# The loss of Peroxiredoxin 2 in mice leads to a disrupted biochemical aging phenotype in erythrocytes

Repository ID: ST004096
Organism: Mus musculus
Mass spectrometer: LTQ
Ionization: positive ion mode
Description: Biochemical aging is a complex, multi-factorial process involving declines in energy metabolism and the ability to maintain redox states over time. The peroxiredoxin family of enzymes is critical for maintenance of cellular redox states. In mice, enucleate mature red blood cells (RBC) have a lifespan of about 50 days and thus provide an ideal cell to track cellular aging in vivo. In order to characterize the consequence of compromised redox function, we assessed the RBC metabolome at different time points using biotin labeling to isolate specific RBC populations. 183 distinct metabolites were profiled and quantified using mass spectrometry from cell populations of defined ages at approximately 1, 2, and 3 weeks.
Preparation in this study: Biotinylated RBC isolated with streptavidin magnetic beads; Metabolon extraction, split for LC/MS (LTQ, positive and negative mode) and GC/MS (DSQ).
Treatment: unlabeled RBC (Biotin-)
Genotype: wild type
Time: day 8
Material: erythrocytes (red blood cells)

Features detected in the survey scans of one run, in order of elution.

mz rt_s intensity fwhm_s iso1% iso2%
708.8 38 2.3e4 2 60 -
860.7 38 2.2e4 2 - -
623.4 38 2.1e4 3 - -
838.5 38 2.0e4 3 - -
986.3 38 1.9e4 2 - -
894.7 38 1.7e4 3 - -
844.6 38 1.6e4 2 - -
872.5 38 1.5e4 4 - -
922.5 38 1.3e4 3 - -
770.7 38 1.3e4 5 - -
782.4 38 8.2e4 2 37 -
646.6 38 6.8e4 3 28 -
564.6 38 6.8e4 3 19 -
632.6 38 4.8e4 3 29 -
800.5 38 4.5e4 2 39 -
276.9 38 4.0e4 3 - -
433.2 38 4.0e4 5 - -
842.7 38 3.6e4 2 - -
496.7 38 3.6e4 3 36 -
631.6 38 3.6e4 3 - -
820.5 38 3.3e4 4 - -
730.6 38 3.3e4 2 - -
732.5 38 3.2e4 2 63 -
290.9 38 3.1e4 3 - -
759.6 38 2.9e4 2 - -
674.6 38 2.8e4 2 61 -
970.5 38 2.8e4 2 33 -
724.7 38 2.7e4 2 - -
777.6 38 2.6e4 2 - -
590.9 38 2.6e4 2 - -
581.3 38 2.4e4 3 - -
673.5 38 2.3e4 2 - -
641.5 38 2.2e4 3 - -
507.5 38 2.0e4 3 - -
796.4 38 1.8e4 2 - -
911.6 38 1.7e4 2 - -
774.6 38 1.7e4 3 - -
574.5 38 1.7e4 3 - -
816.6 38 1.6e4 2 - -
638.4 38 1.4e4 2 - -
655.7 38 1.4e4 3 - -
824.8 38 1.3e4 2 - -
934.5 38 1.2e4 2 - -
645.9 38 1.0e4 1 - -
609.1 38 1.0e4 3 - -
452.7 39 6.8e4 1 - -
604.6 39 6.1e4 1 29 -
552.6 39 6.1e4 1 - -
656.6 39 5.8e4 2 29 -
588.6 39 5.2e4 1 53 -
484.6 39 5.2e4 2 16 -
662.5 39 5.1e4 1 - -
572.6 39 4.8e4 2 38 -
384.8 39 4.7e4 3 - -
578.6 39 4.5e4 3 - -
620.4 39 4.5e4 1 - -
436.8 39 4.5e4 1 - -
817.9 39 4.5e4 3 - -
522.8 39 4.2e4 1 36 -
808.6 39 3.9e4 2 - -
590.6 39 3.8e4 3 - -
668.7 39 3.8e4 4 - -
606.6 39 3.7e4 2 47 -
690.6 39 3.6e4 3 55 -
532.7 39 3.6e4 3 - -
510.7 39 3.4e4 3 32 -
554.7 39 3.4e4 1 37 -
756.6 39 3.3e4 1 - -
726.5 39 3.1e4 1 - -
706.6 39 3.1e4 2 - -
500.7 39 3.0e4 1 - -
742.6 39 2.9e4 3 - -
658.6 39 2.8e4 2 - -
626.6 39 2.8e4 1 52 -
558.6 39 2.7e4 3 - -
744.6 39 2.7e4 3 74 -
704.6 39 2.7e4 2 - -
841.5 39 2.5e4 2 - -
794.7 39 2.5e4 4 - -
636.6 39 2.3e4 3 - -
455.0 39 2.3e4 2 - -
877.6 39 2.2e4 2 - -
689.5 39 2.2e4 2 - -
790.4 39 2.2e4 1 39 -
570.7 39 2.1e4 2 - -
736.6 39 2.1e4 4 - -
521.6 39 2.1e4 2 - -
434.4 39 2.0e4 1 - -
488.6 39 1.9e4 2 - -
360.8 39 1.8e4 2 - -
639.8 39 1.8e4 3 - -
738.7 39 1.7e4 2 - -
762.6 39 1.7e4 2 - -
761.9 39 1.7e4 3 - -
618.7 39 1.6e4 1 - -
845.6 39 1.6e4 2 - -
567.8 39 1.6e4 2 - -
499.8 39 1.6e4 2 - -
625.7 39 1.6e4 2 - -
723.6 39 1.6e4 3 - -
576.7 39 1.6e4 1 - -
728.0 39 1.6e4 2 - -
825.4 39 1.5e4 2 - -
543.6 39 1.5e4 2 - -
506.5 39 1.5e4 2 - -
490.9 39 1.4e4 3 - -
280.2 39 1.3e4 2 - -
654.3 39 1.3e4 2 - -
281.0 39 1.3e4 1 - -
815.5 39 1.2e4 2 - -
565.6 39 1.2e4 4 - -
475.7 39 1.1e4 1 - -
908.6 39 1.0e4 3 - -
249.0 39 8.2e4 1 20 -
198.1 39 6.6e4 3 - -
203.2 39 5.8e4 2 - -
220.2 39 5.7e4 1 - -
113.0 39 5.3e4 2 - -
594.7 39 4.7e4 1 - -
197.1 39 4.6e4 5 - -
318.8 39 4.4e4 1 - -
264.9 39 4.3e4 1 - -
332.8 39 4.1e4 1 - -
568.6 39 3.9e4 1 - -
596.6 39 3.8e4 1 - -
680.5 39 3.8e4 2 - -
526.6 39 3.7e4 1 - -
173.1 39 3.6e4 12 - -
678.6 39 3.6e4 1 - -
183.1 39 3.3e4 2 - -
685.7 39 3.3e4 2 54 -
234.9 39 3.3e4 2 - -
612.6 39 3.2e4 1 - -
458.8 39 3.0e4 2 - -
544.6 39 2.9e4 2 - -
746.5 39 2.9e4 3 - -
503.7 39 2.8e4 2 - -
442.8 39 2.7e4 2 - -
257.0 39 2.6e4 2 - -
740.4 39 2.6e4 2 - -
386.8 39 2.5e4 1 - -
670.6 39 2.5e4 2 - -
591.7 39 2.5e4 1 - -
624.7 39 2.4e4 4 - -
720.8 39 2.3e4 3 - -
213.1 39 2.1e4 2 - -
659.6 39 2.1e4 2 - -
692.6 39 2.0e4 3 - -
642.7 39 2.0e4 2 - -
528.6 39 1.9e4 3 - -
364.9 39 1.9e4 2 - -
561.1 39 1.8e4 3 - -
508.7 39 1.8e4 1 - -
592.7 39 1.8e4 3 - -
406.8 39 1.8e4 2 - -
293.0 39 1.7e4 3 - -
466.9 39 1.6e4 2 - -
362.0 39 1.4e4 1 - -
753.6 39 1.4e4 2 - -
481.5 39 1.4e4 3 - -
271.1 39 1.3e4 2 - -
534.7 39 1.3e4 1 - -
455.6 39 1.3e4 3 - -
812.6 39 1.3e4 2 - -
635.6 39 1.2e4 2 - -
444.8 39 1.1e4 3 - -
272.1 39 1.0e4 1 - -
351.1 39 1.0e4 4 - -
502.8 39 1.0e4 3 - -
143.0 40 7.4e4 1 - -
155.0 40 6.1e4 6 - -
139.0 40 5.3e4 2 - -
128.2 40 4.7e4 1 - -
115.1 40 3.9e4 2 - -
156.1 40 3.9e4 2 - -
289.0 40 1.9e4 2 - -
241.1 40 1.8e4 2 - -
141.1 40 1.7e4 14 - -
247.2 40 1.3e4 3 - -
389.1 40 1.2e4 1 - -
275.9 40 9.8e3 4 - -
262.0 40 9.8e3 3 - -
336.2 40 9.7e3 4 - -
133.1 40 5.3e4 6 - -
224.1 40 2.1e4 3 - -
263.1 40 1.6e4 3 - -
330.0 40 1.3e4 3 - -
209.1 40 4.9e4 4 - -
308.0 40 3.4e4 2 - -
321.0 40 1.6e4 3 - -
382.9 40 1.6e4 2 - -
309.0 40 1.5e4 3 - -
184.1 41 5.7e4 2 - -
277.1 41 5.1e4 2 - -
383.8 41 4.7e4 3 - -
471.8 41 3.3e4 4 - -
225.2 41 3.0e4 4 - -
130.3 41 3.0e4 7 - -
258.2 41 2.6e4 2 - -
307.0 41 2.5e4 4 - -
160.2 41 2.4e4 2 - -
268.1 41 7.2e4 3 - -
219.2 41 3.9e4 3 - -
313.0 41 2.5e4 3 - -
212.3 41 1.9e4 4 - -
200.2 41 1.5e4 2 - -
354.2 41 1.1e4 3 - -
187.2 41 7.8e4 3 - -
338.2 41 7.1e4 3 - -
355.0 41 2.5e4 2 - -
370.9 41 1.7e4 1 - -
411.5 41 1.2e4 3 - -
472.1 42 6.4e4 3 - -
193.2 42 3.3e4 2 24 -
372.9 42 2.0e4 5 - -
180.2 42 1.9e4 5 - -
251.1 42 1.6e4 7 - -
204.1 42 5.1e4 4 - -
248.1 42 2.7e4 2 - -
359.9 42 1.5e4 3 - -
471.2 42 1.3e4 3 - -
372.1 42 1.1e4 3 - -
159.1 43 3.2e4 4 - -
345.9 43 1.5e4 2 - -
446.9 43 1.0e4 3 48 -
489.1 44 1.2e4 2 21 -
455.0 44 3.8e4 3 21 -
138.1 44 2.3e4 2 - -
379.3 45 2.3e4 3 26 12
272.2 45 2.2e4 3 - -
323.2 45 1.7e4 4 - -
454.0 45 1.5e4 3 - -
310.0 45 7.5e4 5 18 -
191.1 45 2.1e4 3 - -
332.2 45 9.8e3 3 - -
509.9 46 1.5e4 2 33 -
370.4 46 1.5e4 9 - -
244.1 46 4.2e4 2 - -
369.3 46 3.4e4 10 - -
245.1 46 1.4e4 2 - -
344.2 46 9.9e3 3 - -
344.9 47 4.7e4 2 - -
263.2 47 2.0e4 2 - -
427.1 47 1.7e4 3 44 23
144.2 47 3.6e4 2 - -
554.7 47 1.1e4 2 - -
252.1 48 6.2e4 2 14 -
268.1 48 3.8e4 3 - -
688.1 48 1.5e4 2 34 24
686.1 48 1.5e4 2 - -
556.6 48 1.3e4 2 34 -
554.4 48 1.0e4 2 - -
184.1 48 2.6e4 3 - -
296.1 49 1.3e4 4 - -
347.0 49 1.3e4 3 - -
346.1 49 2.2e4 4 - -
246.1 50 5.4e4 7 - -
394.4 50 4.2e4 7 - -
175.1 50 2.9e4 4 - -
324.3 50 7.5e4 7 19 -
430.9 50 3.8e4 2 19 -
335.1 50 2.5e4 3 - -
269.1 51 3.5e4 2 - -
292.0 51 2.9e4 4 - -
308.9 51 2.1e4 4 - -
314.1 51 1.2e4 5 - -
330.0 51 1.1e4 4 - -
293.2 52 1.3e4 5 - -
198.1 53 3.5e4 3 - -
177.1 53 2.7e4 3 - -
336.2 53 1.2e4 6 - -
578.0 53 1.1e4 2 13 -
411.9 53 1.1e4 2 - -
278.2 54 6.8e4 2 - -
157.1 54 4.0e4 4 - -
280.1 54 1.1e4 4 - -
245.1 54 1.3e4 3 - -
248.2 55 5.0e4 2 20 -
274.2 57 1.1e4 2 - -
487.2 57 1.3e4 2 30 13
277.1 58 1.8e4 3 - -
231.1 58 5.6e4 2 18 -
411.5 58 1.1e4 4 - -
244.1 59 1.2e4 2 - -
216.2 59 1.7e4 3 - -
219.2 60 6.8e4 2 16 -
162.1 60 4.6e4 2 - -
428.0 60 4.0e4 12 - -
233.2 60 1.3e4 4 - -
410.4 60 1.0e4 3 - -
484.3 60 4.5e4 4 27 7
526.9 60 3.2e4 10 - -
202.0 60 2.2e4 4 - -
224.1 60 1.9e4 3 - -
218.1 60 1.6e4 3 - -
133.1 61 2.1e4 3 - -
411.0 61 1.0e4 6 - -
212.1 61 1.2e4 3 - -
186.1 61 4.9e4 4 - -
130.1 62 2.5e4 2 - -
196.0 63 1.7e4 8 - -
392.1 63 1.1e4 6 - -
407.1 64 3.3e4 2 - -
164.1 64 1.3e4 14 - -
255.2 65 1.1e4 5 - -
563.7 65 6.7e4 2 25 9
192.1 65 2.9e4 2 - -
535.2 65 2.1e4 2 22 -
317.8 65 1.4e4 3 - -
357.0 65 1.3e4 2 - -
256.1 66 4.1e4 2 - -
230.0 66 4.1e4 2 - -
276.1 66 1.4e4 3 - -
208.1 66 1.3e4 3 - -
341.0 66 9.8e3 1 - -
394.5 66 4.7e4 10 - -
694.8 66 3.6e4 2 22 -
158.2 66 2.8e4 2 - -
226.1 66 2.3e4 2 - -
447.3 66 1.4e4 2 - -
370.3 66 1.3e4 10 - -
774.9 66 1.3e4 2 - -
221.2 66 1.3e4 2 - -
190.1 66 1.3e4 2 - -
275.7 66 1.2e4 2 - -
279.9 66 4.4e4 3 - -
247.1 66 2.6e4 2 - -
399.1 66 2.1e4 1 - -
281.0 66 1.7e4 3 - -
411.3 66 1.1e4 5 - -
221.9 67 3.0e4 3 - -
193.1 67 2.0e4 3 - -
321.7 67 1.3e4 3 - -
109.0 67 1.9e4 2 - -
108.2 67 1.8e4 3 - -
784.8 67 1.0e4 2 - -
175.1 68 3.8e4 2 - -
607.0 68 3.7e4 4 61 -
661.8 68 1.9e4 3 - -
555.9 68 1.6e4 3 - -
301.2 68 1.6e4 2 - -
237.2 68 1.5e4 2 - -
403.1 68 1.1e4 2 - -
542.8 68 1.1e4 3 - -
303.9 68 8.1e4 3 - -
340.1 68 5.3e4 3 - -
213.0 68 5.0e4 3 - -
286.9 68 2.6e4 2 - -
320.8 68 1.5e4 3 - -
430.8 68 1.5e4 2 - -
365.1 68 1.2e4 2 - -
328.0 68 1.2e4 3 - -
546.0 68 1.9e4 3 - -
570.9 68 1.0e4 3 - -
215.0 69 1.9e4 3 - -
212.2 69 1.8e4 4 - -
229.2 69 7.0e4 2 18 -
392.9 69 1.3e4 3 - -
290.2 70 1.9e4 3 - -
113.2 70 1.7e4 8 - -
368.8 70 1.6e4 2 - -
392.2 70 1.2e4 2 - -
668.1 70 1.1e4 2 - -
251.2 70 5.5e4 1 - -
516.8 70 1.6e4 1 38 -
330.2 70 1.5e4 5 - -
734.9 70 1.0e4 1 27 -
292.2 70 4.5e4 1 - -
913.0 70 2.4e4 1 38 -
259.0 70 2.3e4 2 - -
656.0 70 1.0e4 3 - -
443.7 71 4.6e4 3 25 9
183.1 71 2.4e4 20 - -
101.2 71 1.7e4 11 - -
289.1 71 1.3e4 2 - -
159.1 71 2.0e4 11 - -
273.1 71 1.0e4 3 - -
394.4 72 3.8e4 3 - -
205.1 72 2.5e4 10 - -
223.9 72 1.9e4 10 - -
526.9 72 1.6e4 10 22 -
744.0 72 1.2e4 5 52 -
428.1 72 2.5e4 7 - -
371.1 72 1.0e4 3 - -
606.9 73 3.0e4 9 - -
111.1 74 9.7e3 5 - -
349.0 74 3.0e4 2 13 18
203.0 75 2.2e4 5 - -
383.1 75 6.4e4 2 18 12
193.0 75 4.4e4 4 - -
209.4 75 3.2e4 5 - -
247.1 75 1.8e4 4 - -
216.2 75 1.2e4 8 - -
323.3 76 1.4e4 3 - -
344.2 76 2.2e4 2 22 -
121.1 77 2.3e4 8 - -
607.9 77 1.1e4 8 - -
291.0 77 1.9e4 2 - -
366.1 77 1.7e4 2 - -
239.1 77 9.7e3 6 - -
